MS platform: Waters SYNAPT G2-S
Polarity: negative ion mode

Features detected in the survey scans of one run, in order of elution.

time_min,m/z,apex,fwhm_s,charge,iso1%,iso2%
6.87,407.280,9.6e2,4,-,-,-
6.87,402.169,9.2e2,7,-,-,-
6.87,264.125,7.8e2,8,-,-,-
6.87,385.086,7.0e2,5,-,-,-
6.87,273.077,6.7e2,9,-,-,-
6.87,415.097,6.4e2,6,-,-,-
6.87,366.197,4.9e2,7,-,-,-
6.87,419.230,4.7e2,6,-,-,-
6.87,317.034,3.7e2,6,-,-,-
6.89,429.250,1.1e3,8,-,-,-
6.89,213.022,9.8e2,8,-,-,-
6.89,1003.203,6.7e2,17,1,46,-
6.89,249.113,6.6e2,11,-,-,-
6.89,547.242,6.4e2,11,-,-,-
6.89,551.281,5.0e2,10,-,-,-
6.89,247.100,4.1e2,13,-,-,-
6.89,955.451,3.9e2,17,-,-,-
6.91,300.124,1.6e3,6,-,-,-
6.91,239.165,1.1e3,3,-,-,-
6.91,421.243,8.6e2,6,-,-,-
6.91,358.165,5.4e2,5,-,-,-
6.91,269.157,2.9e2,4,-,-,-
6.91,392.994,2.9e2,8,-,-,-
6.91,497.078,2.4e2,11,-,-,-
6.92,271.155,1.2e3,6,-,-,-
6.92,367.140,1.1e3,10,-,-,-
6.92,487.196,8.7e2,4,-,-,-
6.92,431.229,8.4e2,8,-,-,-
6.92,421.161,7.9e2,14,-,-,-
6.92,449.222,6.9e2,10,-,-,-
6.92,377.164,6.7e2,3,-,-,-
6.92,174.956,6.4e2,22,-,-,-
6.92,283.155,6.4e2,45,-,-,-
6.92,281.175,5.9e2,5,-,-,-
6.92,411.979,5.7e2,13,-,-,-
6.92,365.162,3.9e2,12,-,-,-
6.94,266.140,2.8e3,6,-,-,-
6.94,228.160,1.1e3,4,-,-,-
6.94,345.155,5.6e2,8,-,-,-
6.94,555.046,5.2e2,14,-,-,-
